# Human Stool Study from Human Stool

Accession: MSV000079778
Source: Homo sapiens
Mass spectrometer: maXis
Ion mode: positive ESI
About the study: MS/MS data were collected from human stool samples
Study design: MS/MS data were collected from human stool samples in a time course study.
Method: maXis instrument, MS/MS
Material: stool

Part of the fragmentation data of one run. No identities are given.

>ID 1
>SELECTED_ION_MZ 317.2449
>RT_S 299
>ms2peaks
	pk 105.0712 29
	pk 119.0495 14
	pk 121.0271 15
	pk 123.0456 30
	pk 133.0640 38
	pk 136.0773 14
	pk 145.0656 25
	pk 148.0753 20
	pk 156.0838 12
	pk 160.0746 15
	pk 162.0547 59
	pk 166.0504 13
	pk 168.0536 13
	pk 170.0734 13
	pk 172.0745 17
	pk 188.0705 62
	pk 194.1138 16
	pk 200.1068 38
	pk 210.0915 19
	pk 214.0860 65
	pk 215.0890 17
	pk 227.1188 26
	pk 228.1028 69
	pk 242.0830 15
	pk 255.1104 16
	pk 256.0955 100
	pk 299.1369 16
	pk 302.1005 36

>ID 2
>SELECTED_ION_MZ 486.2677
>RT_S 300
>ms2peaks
	pk 152.0695 4
	pk 168.0650 7
	pk 175.9705 6
	pk 178.0948 7
	pk 180.1018 6
	pk 182.0844 9
	pk 194.0861 6
	pk 243.0826 4
	pk 244.0984 4
	pk 252.1776 4
	pk 274.1382 5
	pk 285.1201 8
	pk 289.1187 5
	pk 304.1190 6
	pk 321.1261 5
	pk 331.1339 6
	pk 343.1746 9
	pk 344.1725 7
	pk 345.1462 18
	pk 346.1481 8
	pk 349.1395 11
	pk 350.1271 5
	pk 359.2474 4
	pk 361.1858 100
	pk 362.1849 19
	pk 363.1964 7
	pk 407.1830 5
	pk 486.2690 29

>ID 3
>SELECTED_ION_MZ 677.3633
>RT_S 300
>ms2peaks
	pk 110.0697 14
	pk 120.0818 22
	pk 129.1060 15
	pk 133.0876 30
	pk 136.0746 17
	pk 177.0532 18
	pk 177.1085 15
	pk 241.0721 14
	pk 296.1556 14
	pk 305.1025 15
	pk 309.1097 17
	pk 321.1460 20
	pk 349.1820 15
	pk 355.1750 17
	pk 373.1320 15
	pk 373.1805 15
	pk 393.2122 16
	pk 411.1691 15
	pk 427.7440 15
	pk 430.1607 14
	pk 455.8335 17
	pk 517.7675 14
	pk 519.1389 19
	pk 579.3074 17
	pk 619.8113 15
	pk 665.3856 17
	pk 674.3450 28
	pk 677.3630 100

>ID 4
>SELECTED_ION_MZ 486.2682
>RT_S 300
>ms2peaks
	pk 124.0741 12
	pk 136.0736 8
	pk 138.0913 8
	pk 159.0990 7
	pk 168.0636 22
	pk 182.0821 9
	pk 197.1162 10
	pk 233.1584 8
	pk 241.0838 10
	pk 243.1178 8
	pk 260.0686 8
	pk 286.1040 9
	pk 289.1191 9
	pk 304.1159 8
	pk 306.1171 7
	pk 314.1190 9
	pk 317.2083 8
	pk 345.1419 24
	pk 346.1271 8
	pk 346.1507 8
	pk 349.1396 15
	pk 360.1819 7
	pk 361.1855 100
	pk 362.1939 19
	pk 425.1948 11
	pk 444.1409 7
	pk 470.2518 9
	pk 486.2726 24

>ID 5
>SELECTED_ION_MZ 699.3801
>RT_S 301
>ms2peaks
	pk 110.0703 12
	pk 129.1035 18
	pk 133.0829 15
	pk 147.1149 11
	pk 176.0688 11
	pk 180.0999 18
	pk 187.1109 19
	pk 221.0835 12
	pk 251.0912 16
	pk 261.1324 17
	pk 295.1883 14
	pk 301.1129 14
	pk 323.0953 13
	pk 326.1880 11
	pk 349.1822 12
	pk 365.0955 11
	pk 393.2035 11
	pk 413.0999 13
	pk 421.1181 13
	pk 437.2379 11
	pk 502.7973 12
	pk 533.1864 17
	pk 593.2841 11
	pk 696.3520 12
	pk 696.8730 47
	pk 697.3717 19
	pk 697.8578 14
	pk 699.3782 100

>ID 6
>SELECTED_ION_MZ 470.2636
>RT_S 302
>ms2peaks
	pk 59.0497 10
	pk 96.9847 9
	pk 125.0736 8
	pk 130.0670 9
	pk 136.0735 17
	pk 151.0734 9
	pk 166.0856 11
	pk 166.1151 11
	pk 178.0867 9
	pk 180.1017 10
	pk 210.1136 9
	pk 213.1557 8
	pk 268.1181 8
	pk 270.1267 14
	pk 276.1814 8
	pk 278.1099 11
	pk 281.7723 9
	pk 285.1547 11
	pk 331.1690 12
	pk 343.1577 11
	pk 344.1708 18
	pk 345.1793 100
	pk 345.2354 11
	pk 346.1822 32
	pk 347.1819 9
	pk 365.1295 8
	pk 380.0814 9
	pk 470.2615 34

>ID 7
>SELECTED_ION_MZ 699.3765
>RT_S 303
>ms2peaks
	pk 133.0868 20
	pk 177.1137 16
	pk 184.1030 12
	pk 214.1144 12
	pk 228.1291 15
	pk 229.1270 12
	pk 230.1119 19
	pk 237.1223 13
	pk 251.0909 15
	pk 264.1458 13
	pk 303.1610 15
	pk 306.1691 14
	pk 324.1572 17
	pk 327.1884 14
	pk 371.6611 12
	pk 374.1792 12
	pk 377.2462 11
	pk 390.1239 11
	pk 411.2157 15
	pk 415.1754 11
	pk 478.6902 12
	pk 481.2735 16
	pk 525.3093 13
	pk 571.7535 11
	pk 613.3303 14
	pk 697.0089 12
	pk 697.3746 16
	pk 699.3723 100

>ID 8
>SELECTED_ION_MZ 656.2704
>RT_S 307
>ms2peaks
	pk 147.0434 14
	pk 151.0385 9
	pk 175.0371 3
	pk 179.0717 9
	pk 180.0733 3
	pk 195.0651 100
	pk 196.0682 8
	pk 207.0653 27
	pk 208.0665 4
	pk 403.1385 6
	pk 597.1935 8
	pk 656.2709 10

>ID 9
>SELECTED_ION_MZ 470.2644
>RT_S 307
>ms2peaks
	pk 120.0839 6
	pk 126.0924 8
	pk 166.0872 16
	pk 180.1000 13
	pk 181.0987 4
	pk 185.0889 7
	pk 187.1078 6
	pk 199.1821 10
	pk 211.1483 5
	pk 227.1720 10
	pk 271.1451 4
	pk 272.1492 5
	pk 273.1507 4
	pk 277.0944 4
	pk 285.1595 6
	pk 301.1516 6
	pk 302.1565 6
	pk 303.1707 4
	pk 310.2161 4
	pk 327.1708 5
	pk 343.1710 4
	pk 344.1725 13
	pk 345.1794 100
	pk 346.1836 26
	pk 347.1846 10
	pk 348.1872 5
	pk 468.3182 4
	pk 470.2639 50

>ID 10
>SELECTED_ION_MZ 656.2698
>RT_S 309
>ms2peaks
	pk 119.0496 5
	pk 147.0436 15
	pk 148.0464 5
	pk 151.0391 19
	pk 151.0740 3
	pk 175.0384 6
	pk 179.0721 16
	pk 195.0642 100
	pk 196.0690 17
	pk 207.0640 35
	pk 208.0693 7
	pk 403.1392 6
	pk 597.1910 8
	pk 598.1921 5
	pk 656.2693 14

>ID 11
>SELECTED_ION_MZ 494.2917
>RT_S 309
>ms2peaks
	pk 120.0817 18
	pk 128.0705 19
	pk 129.1033 9
	pk 133.0891 15
	pk 135.0824 9
	pk 139.0767 7
	pk 143.1156 10
	pk 158.1169 7
	pk 166.0780 6
	pk 167.0940 7
	pk 180.0982 14
	pk 184.0761 11
	pk 189.0914 7
	pk 201.1194 8
	pk 210.0650 9
	pk 299.1877 7
	pk 345.2473 7
	pk 390.4448 7
	pk 392.1073 9
	pk 393.1160 9
	pk 398.2626 7
	pk 473.4520 7
	pk 474.3577 100
	pk 474.4141 10
	pk 474.4507 7
	pk 475.3555 44
	pk 476.3654 10
	pk 494.2905 7

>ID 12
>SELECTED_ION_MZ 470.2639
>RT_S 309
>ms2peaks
	pk 142.0721 11
	pk 150.0893 17
	pk 166.0875 19
	pk 178.0845 16
	pk 180.1014 26
	pk 210.1111 14
	pk 222.0578 11
	pk 237.1886 11
	pk 238.1447 16
	pk 244.0924 11
	pk 272.1239 12
	pk 273.1588 11
	pk 279.1065 16
	pk 285.1599 20
	pk 296.1491 11
	pk 303.1746 11
	pk 344.1291 11
	pk 345.1801 100
	pk 345.2379 15
	pk 346.1823 46
	pk 377.1296 14
	pk 385.2069 13
	pk 396.2238 11
	pk 442.1415 11
	pk 454.1211 11
	pk 468.1317 11
	pk 468.2477 11
	pk 470.2588 70

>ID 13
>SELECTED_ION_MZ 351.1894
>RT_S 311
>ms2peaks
	pk 106.0656 24
	pk 120.0982 14
	pk 134.0596 17
	pk 137.0555 25
	pk 138.0637 15
	pk 138.0917 52
	pk 139.0909 22
	pk 148.0752 78
	pk 158.0949 13
	pk 165.7991 14
	pk 166.0871 100
	pk 170.1191 15
	pk 194.0812 40
	pk 197.0386 13
	pk 197.0609 15
	pk 208.0963 35
	pk 210.1574 15
	pk 217.1097 14
	pk 226.1040 32
	pk 231.1496 29
	pk 241.0494 15
	pk 246.0219 14
	pk 254.2076 13
	pk 259.1422 29
	pk 281.1195 19
	pk 291.1716 15
	pk 297.1697 15
	pk 313.0778 23

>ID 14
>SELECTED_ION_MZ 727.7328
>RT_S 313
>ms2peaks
	pk 120.0825 21
	pk 129.1052 16
	pk 136.0780 18
	pk 142.1243 13
	pk 160.0791 11
	pk 187.1431 100
	pk 188.1474 17
	pk 211.1065 11
	pk 212.1070 12
	pk 215.1404 29
	pk 216.1489 11
	pk 227.1041 12
	pk 230.0729 11
	pk 233.1306 11
	pk 249.1599 11
	pk 262.1213 11
	pk 265.1132 10
	pk 293.1151 13
	pk 301.1785 11
	pk 343.1603 12
	pk 371.2436 13
	pk 377.1422 23
	pk 392.2183 12
	pk 397.2061 11
	pk 462.2339 17
	pk 474.2422 11
	pk 600.2947 11
	pk 691.1823 11

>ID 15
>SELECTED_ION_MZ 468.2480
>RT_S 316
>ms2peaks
	pk 120.0809 14
	pk 126.0947 21
	pk 147.0890 11
	pk 153.0699 13
	pk 156.0771 14
	pk 164.0658 12
	pk 168.1022 40
	pk 176.0315 12
	pk 180.1023 16
	pk 194.1039 55
	pk 195.1056 16
	pk 204.0628 16
	pk 268.1205 19
	pk 283.1400 21
	pk 297.1577 46
	pk 298.1636 19
	pk 300.1871 12
	pk 321.1766 26
	pk 325.1529 55
	pk 343.1647 97
	pk 344.1705 36
	pk 345.1822 46
	pk 362.1354 13
	pk 389.2186 11
	pk 422.2397 12
	pk 432.1418 12
	pk 466.1970 13
	pk 468.2498 100

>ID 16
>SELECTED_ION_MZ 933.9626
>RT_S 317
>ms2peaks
	pk 120.0816 9
	pk 129.1029 10
	pk 147.0773 27
	pk 173.1271 33
	pk 174.1264 6
	pk 195.0765 12
	pk 201.1228 31
	pk 226.1188 7
	pk 227.0980 9
	pk 229.1155 10
	pk 229.1584 7
	pk 234.1253 9
	pk 244.1298 100
	pk 245.1345 24
	pk 314.2048 13
	pk 324.1221 11
	pk 341.1392 11
	pk 342.1928 10
	pk 411.2213 6
	pk 412.2119 7
	pk 429.2333 20
	pk 432.1761 6
	pk 448.3497 6
	pk 456.1955 7
	pk 463.1806 9
	pk 521.2258 6
	pk 577.3348 6
	pk 731.3044 9

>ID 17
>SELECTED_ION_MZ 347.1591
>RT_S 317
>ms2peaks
	pk 106.0758 11
	pk 119.0499 16
	pk 129.0735 11
	pk 137.9703 12
	pk 151.0837 11
	pk 177.0515 12
	pk 199.1958 11
	pk 219.0707 21
	pk 222.0434 14
	pk 225.1242 11
	pk 227.1181 40
	pk 229.1344 12
	pk 233.0741 15
	pk 238.0924 11
	pk 238.1179 12
	pk 242.1001 16
	pk 243.1083 19
	pk 253.0965 13
	pk 255.1113 100
	pk 256.1154 27
	pk 257.1292 16
	pk 269.1297 18
	pk 272.1214 12
	pk 275.1889 15
	pk 284.1138 15
	pk 297.1224 25
	pk 302.1281 15
	pk 319.1567 12

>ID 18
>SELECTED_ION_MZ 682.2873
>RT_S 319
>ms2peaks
	pk 147.0441 7
	pk 175.0396 5
	pk 177.0543 5
	pk 179.0712 12
	pk 207.0651 31
	pk 208.0677 4
	pk 221.0808 100
	pk 222.0840 14
	pk 403.1397 6
	pk 623.2134 10
	pk 624.2161 4
	pk 682.2830 14

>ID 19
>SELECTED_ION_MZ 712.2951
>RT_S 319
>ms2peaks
	pk 120.0806 5
	pk 129.1056 6
	pk 135.0857 5
	pk 149.0589 6
	pk 157.0951 6
	pk 175.0405 5
	pk 177.0560 19
	pk 178.0549 5
	pk 184.1078 4
	pk 206.0707 5
	pk 207.0652 26
	pk 208.0639 7
	pk 209.0776 8
	pk 221.0812 100
	pk 222.0859 23
	pk 223.0878 6
	pk 289.1617 5
	pk 344.0927 4
	pk 381.1103 5
	pk 390.7790 4
	pk 484.2441 4
	pk 491.1756 5
	pk 555.2643 5
	pk 653.2269 9
	pk 654.2152 6
	pk 660.2545 4
	pk 667.3500 5
	pk 712.2913 13

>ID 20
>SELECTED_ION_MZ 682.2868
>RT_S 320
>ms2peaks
	pk 147.0444 9
	pk 175.0392 5
	pk 177.0548 4
	pk 179.0708 11
	pk 207.0655 28
	pk 208.0682 4
	pk 221.0815 100
	pk 222.0838 13
	pk 403.1382 5
	pk 623.2130 11
	pk 624.2149 4
	pk 682.2867 11

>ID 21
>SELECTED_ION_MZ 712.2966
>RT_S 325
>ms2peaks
	pk 147.0445 8
	pk 179.0708 9
	pk 207.0653 23
	pk 221.0808 4
	pk 251.0911 100
	pk 252.0951 18
	pk 403.1397 3
	pk 653.2222 5
	pk 712.2981 8

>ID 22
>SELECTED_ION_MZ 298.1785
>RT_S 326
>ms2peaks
	pk 107.0823 16
	pk 121.1003 13
	pk 122.0955 12
	pk 124.0760 21
	pk 126.0921 45
	pk 132.0810 11
	pk 134.0583 15
	pk 148.0736 21
	pk 152.0709 25
	pk 160.0768 11
	pk 166.0856 100
	pk 167.0851 15
	pk 178.0864 34
	pk 180.1012 32
	pk 198.1170 17
	pk 211.1254 20
	pk 212.1306 31
	pk 213.1382 37
	pk 225.1379 66
	pk 226.1449 18
	pk 240.1534 11
	pk 257.1300 11
	pk 269.1324 12
	pk 270.1310 24
	pk 271.1445 48
	pk 272.1522 24
	pk 285.1584 92
	pk 286.1662 36

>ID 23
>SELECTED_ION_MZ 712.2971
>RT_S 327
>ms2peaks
	pk 147.0435 6
	pk 175.0377 4
	pk 179.0721 7
	pk 207.0649 25
	pk 221.0806 4
	pk 251.0917 100
	pk 252.0945 18
	pk 403.1396 5
	pk 653.2228 6
	pk 712.2933 7

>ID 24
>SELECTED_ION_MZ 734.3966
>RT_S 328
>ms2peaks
	pk 101.0740 16
	pk 120.0786 38
	pk 166.0517 47
	pk 169.1322 32
	pk 197.1283 74
	pk 198.1298 21
	pk 201.1222 18
	pk 227.1048 44
	pk 245.1314 27
	pk 261.1547 26
	pk 265.1206 60
	pk 296.1971 88
	pk 297.2041 17
	pk 299.1400 20
	pk 326.1691 33
	pk 347.0786 17
	pk 358.1454 16
	pk 367.2719 23
	pk 391.1980 20
	pk 395.2610 58
	pk 427.2702 20
	pk 430.3253 17
	pk 464.3112 17
	pk 472.2840 21
	pk 491.2157 100
	pk 492.2233 28
	pk 583.3242 54
	pk 584.3265 21

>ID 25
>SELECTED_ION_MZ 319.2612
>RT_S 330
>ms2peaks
	pk 107.0848 34
	pk 115.0565 21
	pk 117.0706 54
	pk 129.0713 28
	pk 131.0893 26
	pk 141.0716 40
	pk 143.0859 55
	pk 145.0253 19
	pk 145.0998 20
	pk 155.0872 39
	pk 157.1021 62
	pk 159.1178 100
	pk 161.1335 23
	pk 169.0983 32
	pk 173.1308 25
	pk 175.1125 19
	pk 187.1461 19
	pk 197.1288 33
	pk 199.1467 63
	pk 203.1020 19
	pk 209.1334 33
	pk 211.1514 19
	pk 229.1940 65
	pk 239.1819 52
	pk 245.1489 32
	pk 257.1883 63
	pk 267.1720 23
	pk 285.1822 20

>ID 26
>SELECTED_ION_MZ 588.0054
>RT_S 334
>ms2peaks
	pk 86.1020 9
	pk 120.0810 12
	pk 129.1026 11
	pk 132.1021 13
	pk 173.1282 30
	pk 191.0689 12
	pk 226.1168 13
	pk 229.1097 9
	pk 229.1532 10
	pk 245.1257 16
	pk 249.1512 9
	pk 299.1742 100
	pk 325.1559 10
	pk 343.1634 21
	pk 349.2037 9
	pk 359.1558 14
	pk 365.6856 10
	pk 411.1446 9
	pk 423.2543 10
	pk 440.1674 10
	pk 463.2106 12
	pk 464.2209 19
	pk 465.2247 21
	pk 466.2265 30
	pk 468.3183 9
	pk 501.7654 9
	pk 520.1010 10
	pk 544.1943 10

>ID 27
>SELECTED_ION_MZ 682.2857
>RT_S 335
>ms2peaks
	pk 113.0702 8
	pk 119.0470 11
	pk 120.0840 15
	pk 136.0817 8
	pk 147.0409 9
	pk 163.0391 22
	pk 165.0347 8
	pk 179.0791 8
	pk 187.1071 9
	pk 201.1249 10
	pk 207.0664 23
	pk 221.0806 100
	pk 222.0862 19
	pk 229.1504 9
	pk 260.0790 9
	pk 326.1622 8
	pk 344.1892 8
	pk 345.1002 10
	pk 418.2160 8
	pk 468.2452 8
	pk 494.7152 8
	pk 509.6146 8
	pk 522.2402 8
	pk 524.1960 9
	pk 551.1783 8
	pk 623.2095 10
	pk 661.3124 10
	pk 682.2866 19

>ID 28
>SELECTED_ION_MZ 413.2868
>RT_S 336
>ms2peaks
	pk 121.0280 41
	pk 123.0615 14
	pk 136.9241 17
	pk 150.0888 19
	pk 157.1017 20
	pk 163.1253 15
	pk 168.1020 20
	pk 175.0178 14
	pk 208.0594 14
	pk 219.0885 16
	pk 229.1580 13
	pk 231.0757 15
	pk 232.1194 15
	pk 234.0099 16
	pk 239.7645 16
	pk 244.0805 15
	pk 245.0504 13
	pk 250.1895 19
	pk 255.1103 13
	pk 261.1638 18
	pk 292.0660 14
	pk 293.1949 16
	pk 325.1041 14
	pk 346.1425 15
	pk 373.2026 17
	pk 394.1283 14
	pk 411.2643 17
	pk 413.2892 100

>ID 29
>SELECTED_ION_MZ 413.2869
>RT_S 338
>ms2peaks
	pk 110.0617 11
	pk 121.0283 60
	pk 122.0322 11
	pk 145.1211 11
	pk 157.1240 12
	pk 159.1161 23
	pk 168.1029 23
	pk 169.1019 13
	pk 170.1219 12
	pk 202.0931 11
	pk 211.0981 10
	pk 218.0804 12
	pk 220.1208 10
	pk 233.1657 12
	pk 249.3129 11
	pk 259.1055 11
	pk 268.1744 11
	pk 275.0175 11
	pk 275.1783 24
	pk 279.1754 11
	pk 282.2140 13
	pk 285.1769 10
	pk 285.9025 11
	pk 287.1349 16
	pk 295.1938 11
	pk 358.1755 12
	pk 385.7188 10
	pk 413.2890 100

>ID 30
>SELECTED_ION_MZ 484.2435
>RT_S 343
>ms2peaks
	pk 110.0713 15
	pk 128.0682 10
	pk 135.0764 11
	pk 140.0699 15
	pk 150.0884 12
	pk 164.0717 15
	pk 168.1441 10
	pk 183.1118 13
	pk 191.0138 11
	pk 205.1050 10
	pk 213.1446 10
	pk 237.8903 11
	pk 249.1463 11
	pk 253.1896 14
	pk 271.1429 18
	pk 271.2051 19
	pk 298.0565 12
	pk 318.1487 13
	pk 321.1410 11
	pk 331.1638 32
	pk 359.1617 100
	pk 360.1591 38
	pk 361.1697 15
	pk 390.1870 11
	pk 391.2111 13
	pk 419.0494 11
	pk 428.1520 11
	pk 470.3520 13

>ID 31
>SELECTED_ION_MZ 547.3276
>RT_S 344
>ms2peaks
	pk 166.0807 6
	pk 180.1009 7
	pk 181.0031 5
	pk 225.1407 11
	pk 235.1025 7
	pk 255.1523 6
	pk 271.1440 15
	pk 272.1517 53
	pk 273.1539 9
	pk 284.1456 5
	pk 296.9915 5
	pk 297.1606 48
	pk 298.1657 100
	pk 299.1695 34
	pk 300.1733 15
	pk 308.2080 6
	pk 334.7834 6
	pk 342.1447 5
	pk 374.1995 6
	pk 381.1605 6
	pk 405.2247 5
	pk 420.2401 9
	pk 421.2273 6
	pk 422.2428 74
	pk 423.2484 34
	pk 424.2485 7
	pk 545.3087 5
	pk 547.3253 69

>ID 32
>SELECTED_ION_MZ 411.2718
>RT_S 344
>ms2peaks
	pk 126.0986 6
	pk 130.0441 6
	pk 137.0937 6
	pk 139.0299 6
	pk 145.1042 10
	pk 166.0833 5
	pk 230.1285 6
	pk 230.1668 5
	pk 243.0905 7
	pk 255.1179 6
	pk 264.0948 6
	pk 284.1091 5
	pk 287.1404 11
	pk 288.1274 8
	pk 295.0972 6
	pk 295.1864 8
	pk 295.2880 6
	pk 314.3558 5
	pk 317.1037 6
	pk 323.2269 8
	pk 327.1821 7
	pk 351.2480 13
	pk 352.2492 15
	pk 353.1370 6
	pk 387.1838 8
	pk 391.1129 6
	pk 409.2496 6
	pk 411.2710 100

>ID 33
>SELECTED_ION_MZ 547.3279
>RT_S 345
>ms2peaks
	pk 140.0702 9
	pk 164.0684 9
	pk 180.1037 12
	pk 225.1047 9
	pk 225.1363 17
	pk 255.1427 12
	pk 258.2103 10
	pk 271.1457 15
	pk 272.1520 48
	pk 297.1584 36
	pk 298.1671 100
	pk 299.1716 68
	pk 300.1843 9
	pk 305.1380 10
	pk 309.0708 10
	pk 329.1556 10
	pk 381.0871 12
	pk 406.2087 10
	pk 419.1799 10
	pk 420.2269 24
	pk 422.2440 90
	pk 423.2469 42
	pk 423.3472 10
	pk 502.2151 11
	pk 530.3499 16
	pk 531.3459 13
	pk 545.3159 18
	pk 547.3280 51

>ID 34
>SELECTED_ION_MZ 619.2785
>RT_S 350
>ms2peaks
	pk 120.0807 13
	pk 140.0703 21
	pk 148.0750 39
	pk 271.1496 18
	pk 287.1378 41
	pk 289.1526 30
	pk 289.9388 20
	pk 323.1960 13
	pk 331.9525 28
	pk 343.0754 13
	pk 344.1964 16
	pk 370.9583 13
	pk 393.1983 18
	pk 393.9731 39
	pk 402.1623 14
	pk 413.9775 37
	pk 415.9672 32
	pk 416.0127 16
	pk 434.2079 14
	pk 455.9889 15
	pk 461.1922 15
	pk 475.9956 43
	pk 477.9870 34
	pk 540.0020 100
	pk 558.0231 20
	pk 575.3039 16
	pk 601.2588 14
	pk 617.3201 14

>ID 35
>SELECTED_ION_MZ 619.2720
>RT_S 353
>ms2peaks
	pk 140.0742 22
	pk 163.0590 20
	pk 190.0972 14
	pk 225.9641 15
	pk 229.0733 15
	pk 255.1114 16
	pk 269.9357 25
	pk 281.1060 15
	pk 287.1355 20
	pk 289.1562 26
	pk 315.1596 20
	pk 316.1662 15
	pk 331.9496 29
	pk 337.1971 15
	pk 344.1735 18
	pk 351.9609 23
	pk 373.9616 17
	pk 393.2060 27
	pk 393.9736 49
	pk 413.9799 30
	pk 415.9735 26
	pk 455.9835 16
	pk 464.2212 15
	pk 465.7203 17
	pk 475.9951 34
	pk 477.9874 42
	pk 540.0047 100
	pk 558.0150 47

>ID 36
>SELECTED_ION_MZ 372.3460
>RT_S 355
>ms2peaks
	pk 91.0561 14
	pk 105.0692 9
	pk 109.0524 8
	pk 136.0738 7
	pk 143.0830 7
	pk 169.0165 8
	pk 173.1370 11
	pk 191.0892 8
	pk 196.0787 8
	pk 202.2217 8
	pk 214.0814 8
	pk 216.1928 11
	pk 217.0702 8
	pk 219.1380 12
	pk 224.1272 7
	pk 229.1514 8
	pk 230.0821 8
	pk 235.1388 8
	pk 246.1120 8
	pk 258.0214 8
	pk 260.0882 8
	pk 264.0507 11
	pk 273.0931 8
	pk 273.1267 8
	pk 278.1244 10
	pk 295.9815 12
	pk 331.0330 9
	pk 372.3447 100

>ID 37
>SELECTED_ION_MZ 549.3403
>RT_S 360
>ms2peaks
	pk 126.0906 4
	pk 131.9753 3
	pk 132.0851 3
	pk 136.0736 3
	pk 162.0629 4
	pk 241.1708 5
	pk 253.1436 4
	pk 272.9737 3
	pk 285.1620 4
	pk 299.1740 63
	pk 300.1820 100
	pk 300.2285 6
	pk 301.1870 22
	pk 302.1921 7
	pk 304.1799 3
	pk 310.1370 3
	pk 311.1530 3
	pk 331.1143 3
	pk 353.0526 3
	pk 373.6648 3
	pk 378.7423 3
	pk 424.2567 16
	pk 425.2652 27
	pk 426.2722 13
	pk 547.3597 6
	pk 549.3441 40

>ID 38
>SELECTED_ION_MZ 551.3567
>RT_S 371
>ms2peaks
	pk 126.0916 4
	pk 137.0865 4
	pk 180.1038 6
	pk 227.1585 5
	pk 259.1800 6
	pk 285.1536 4
	pk 286.1505 4
	pk 299.1747 52
	pk 300.1814 100
	pk 301.1893 83
	pk 302.1899 14
	pk 302.3693 4
	pk 312.1003 4
	pk 323.1313 5
	pk 355.1189 4
	pk 373.1269 4
	pk 424.2589 16
	pk 425.2621 15
	pk 426.2732 91
	pk 426.3451 5
	pk 427.2761 21
	pk 428.2741 8
	pk 430.3206 4
	pk 457.1737 4
	pk 487.2408 5
	pk 508.2367 4
	pk 549.3389 26
	pk 551.3547 39

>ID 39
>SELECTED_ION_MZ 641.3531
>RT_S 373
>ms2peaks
	pk 110.0723 7
	pk 150.0910 12
	pk 159.0932 6
	pk 166.0860 11
	pk 167.9868 6
	pk 168.1035 28
	pk 169.1072 10
	pk 180.1007 10
	pk 210.1108 7
	pk 257.1277 7
	pk 259.1530 5
	pk 273.1568 14
	pk 274.1627 6
	pk 274.9214 5
	pk 275.1757 13
	pk 276.1777 9
	pk 291.1696 100
	pk 292.1723 16
	pk 293.1833 10
	pk 294.1953 11
	pk 303.1704 9
	pk 317.1491 6
	pk 335.1967 5
	pk 360.1662 6
	pk 411.2267 5
	pk 516.2349 6
	pk 517.2567 7
	pk 539.6323 5

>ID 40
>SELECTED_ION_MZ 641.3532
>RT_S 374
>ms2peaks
	pk 108.0834 8
	pk 137.0564 9
	pk 148.0789 10
	pk 150.0919 19
	pk 168.1014 43
	pk 169.1012 8
	pk 170.1052 8
	pk 194.0828 9
	pk 210.1137 17
	pk 229.1336 8
	pk 231.1499 19
	pk 241.0800 11
	pk 273.1600 42
	pk 274.1566 10
	pk 275.1367 19
	pk 275.1743 29
	pk 291.1685 100
	pk 292.1733 16
	pk 293.1840 23
	pk 294.1883 9
	pk 301.1210 9
	pk 301.1541 12
	pk 302.1968 7
	pk 329.1223 7
	pk 335.1899 15
	pk 357.1476 7
	pk 484.2528 12
	pk 593.3190 9

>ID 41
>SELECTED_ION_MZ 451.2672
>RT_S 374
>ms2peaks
	pk 95.0528 13
	pk 109.0981 11
	pk 110.0719 15
	pk 111.0563 13
	pk 121.0650 10
	pk 125.0294 12
	pk 130.0848 13
	pk 145.1036 11
	pk 152.1021 11
	pk 163.0970 11
	pk 195.1123 10
	pk 204.0955 11
	pk 206.0853 11
	pk 217.1563 10
	pk 221.0969 10
	pk 255.0638 12
	pk 283.0054 12
	pk 285.1261 10
	pk 318.0421 10
	pk 324.0970 10
	pk 331.2221 14
	pk 332.1395 11
	pk 341.2480 17
	pk 342.8839 13
	pk 344.0628 11
	pk 349.2406 37
	pk 352.1699 12
	pk 451.2655 100

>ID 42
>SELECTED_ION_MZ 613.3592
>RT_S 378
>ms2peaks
	pk 121.0936 4
	pk 122.0733 4
	pk 126.0901 12
	pk 136.0758 5
	pk 178.1211 4
	pk 180.1014 100
	pk 181.1077 18
	pk 187.1517 4
	pk 217.0054 5
	pk 234.1008 4
	pk 286.9586 5
	pk 303.1717 4
	pk 305.1853 7
	pk 305.2351 6
	pk 306.1838 5
	pk 308.1697 6
	pk 337.0719 5
	pk 345.1368 4
	pk 349.2021 5
	pk 350.1550 4
	pk 381.1994 5
	pk 442.1962 4
	pk 446.2936 5
	pk 469.2577 5
	pk 486.2531 5
	pk 498.1782 4
	pk 534.3633 5
	pk 593.3245 4

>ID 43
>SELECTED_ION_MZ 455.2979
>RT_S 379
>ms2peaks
	pk 107.0483 13
	pk 107.0841 12
	pk 126.0964 22
	pk 142.0652 14
	pk 150.1566 12
	pk 159.1149 22
	pk 161.1351 16
	pk 171.0627 16
	pk 171.1145 12
	pk 183.0816 12
	pk 187.1473 15
	pk 194.1031 11
	pk 196.0103 12
	pk 209.0868 12
	pk 210.0335 12
	pk 214.1689 12
	pk 222.0551 12
	pk 251.1742 12
	pk 293.2319 12
	pk 297.1834 12
	pk 307.0575 13
	pk 317.6667 15
	pk 341.2372 13
	pk 381.2770 17
	pk 395.2825 14
	pk 434.9986 12
	pk 452.2746 18
	pk 455.2969 100

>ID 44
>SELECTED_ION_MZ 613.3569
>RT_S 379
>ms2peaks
	pk 121.0874 8
	pk 126.0910 6
	pk 138.0880 8
	pk 164.0709 6
	pk 168.1041 5
	pk 180.1019 100
	pk 181.1072 16
	pk 199.1536 5
	pk 220.8423 5
	pk 233.0740 5
	pk 262.1055 5
	pk 276.0897 5
	pk 278.0915 5
	pk 282.9689 5
	pk 287.1421 7
	pk 303.1783 6
	pk 305.1866 14
	pk 310.0918 5
	pk 320.0413 5
	pk 334.1456 5
	pk 337.2173 7
	pk 343.1621 7
	pk 344.1700 5
	pk 459.0910 5
	pk 469.2585 6
	pk 541.1808 5
	pk 576.2526 5
	pk 611.3353 6

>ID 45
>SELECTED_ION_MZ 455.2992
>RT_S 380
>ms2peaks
	pk 108.0605 11
	pk 130.0654 15
	pk 136.0600 11
	pk 147.1251 11
	pk 199.1092 11
	pk 201.1643 14
	pk 210.1891 11
	pk 211.7771 11
	pk 225.2029 11
	pk 228.1237 14
	pk 232.9465 13
	pk 245.1527 11
	pk 263.1218 17
	pk 306.2012 12
	pk 309.1754 13
	pk 328.1391 15
	pk 341.2224 11
	pk 344.1773 11
	pk 355.2168 11
	pk 363.3058 11
	pk 373.1159 12
	pk 373.2810 15
	pk 393.2897 11
	pk 394.1838 11
	pk 395.2687 20
	pk 449.2141 11
	pk 453.2670 12
	pk 455.2968 100

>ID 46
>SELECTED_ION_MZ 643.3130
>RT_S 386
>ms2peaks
	pk 150.0910 12
	pk 168.0701 11
	pk 168.1007 11
	pk 177.0532 10
	pk 188.1097 9
	pk 210.0570 12
	pk 210.1124 13
	pk 263.0970 12
	pk 273.1603 10
	pk 275.1738 34
	pk 291.1670 14
	pk 293.1801 12
	pk 303.1661 13
	pk 319.1506 9
	pk 333.1301 10
	pk 335.1402 34
	pk 342.1489 11
	pk 375.1353 31
	pk 376.1362 14
	pk 377.1268 12
	pk 470.1182 9
	pk 500.2184 100
	pk 501.2232 51
	pk 503.2220 9
	pk 511.1803 10
	pk 519.1342 9
	pk 641.2787 11
	pk 643.3124 28

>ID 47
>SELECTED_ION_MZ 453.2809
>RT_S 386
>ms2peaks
	pk 131.0954 7
	pk 140.0647 7
	pk 153.0220 7
	pk 159.1239 8
	pk 166.0851 6
	pk 178.9520 7
	pk 181.0478 7
	pk 209.1410 8
	pk 215.0537 7
	pk 235.0684 7
	pk 236.8485 7
	pk 263.0906 7
	pk 291.1993 6
	pk 299.1425 7
	pk 300.1679 7
	pk 300.6882 8
	pk 323.2275 6
	pk 340.2237 8
	pk 358.1668 10
	pk 369.2319 7
	pk 381.3084 7
	pk 391.2385 9
	pk 393.2574 39
	pk 394.2717 18
	pk 419.5166 8
	pk 437.1270 7
	pk 451.2638 15
	pk 453.2801 100

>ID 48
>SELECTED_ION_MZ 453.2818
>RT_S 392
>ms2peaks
	pk 144.0786 2
	pk 169.1112 2
	pk 180.1001 2
	pk 187.1475 2
	pk 188.0744 2
	pk 197.0773 2
	pk 212.1501 2
	pk 245.1293 2
	pk 255.1811 2
	pk 257.1217 2
	pk 277.0314 2
	pk 282.0810 2
	pk 295.1406 2
	pk 315.1334 2
	pk 339.1945 2
	pk 343.3918 2
	pk 351.2501 15
	pk 352.2438 3
	pk 352.2787 3
	pk 359.2419 4
	pk 375.2511 7
	pk 376.2606 3
	pk 377.1617 2
	pk 391.2527 2
	pk 393.2600 11
	pk 394.2634 6
	pk 451.2675 8
	pk 453.2825 100

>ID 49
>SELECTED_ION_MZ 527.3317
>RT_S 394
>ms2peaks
	pk 111.0710 9
	pk 137.0983 8
	pk 147.1200 16
	pk 151.9913 10
	pk 159.1158 13
	pk 159.1358 9
	pk 161.1305 8
	pk 195.1443 8
	pk 202.1266 8
	pk 203.1413 13
	pk 231.1326 9
	pk 238.1722 11
	pk 250.2486 8
	pk 256.0933 9
	pk 257.1186 8
	pk 313.8482 10
	pk 333.2392 9
	pk 337.2134 8
	pk 355.2353 9
	pk 386.1789 8
	pk 391.3012 8
	pk 432.1464 9
	pk 444.1793 10
	pk 456.3038 12
	pk 460.8300 9
	pk 473.3149 8
	pk 525.3748 9
	pk 527.3345 100

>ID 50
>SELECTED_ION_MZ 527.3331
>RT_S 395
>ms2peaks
	pk 107.0915 7
	pk 130.0622 8
	pk 131.0899 8
	pk 140.0725 7
	pk 151.0885 8
	pk 154.1309 8
	pk 189.0983 7
	pk 220.1575 10
	pk 220.9723 7
	pk 228.0967 7
	pk 253.1716 8
	pk 255.2100 7
	pk 295.2231 7
	pk 299.1378 8
	pk 300.0446 7
	pk 306.1351 7
	pk 310.1863 9
	pk 329.2816 8
	pk 334.0746 8
	pk 337.2283 7
	pk 344.6679 7
	pk 351.1749 10
	pk 365.0773 8
	pk 386.1770 8
	pk 414.2131 7
	pk 420.1528 9
	pk 467.3004 7
	pk 527.3337 100

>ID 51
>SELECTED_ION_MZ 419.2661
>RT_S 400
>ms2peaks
	pk 91.0539 7
	pk 105.0734 7
	pk 112.1062 6
	pk 123.1208 6
	pk 134.1308 8
	pk 151.0808 7
	pk 160.1204 6
	pk 170.1009 11
	pk 190.0781 7
	pk 199.1229 14
	pk 200.1330 13
	pk 209.0708 8
	pk 213.1358 11
	pk 214.1444 7
	pk 216.0973 7
	pk 230.1124 7
	pk 231.1175 6
	pk 249.0835 7
	pk 253.0488 7
	pk 257.1889 7
	pk 299.0949 7
	pk 299.1362 7
	pk 302.2332 7
	pk 311.2093 8
	pk 321.3297 7
	pk 327.2023 8
	pk 339.2268 8
	pk 419.2671 100
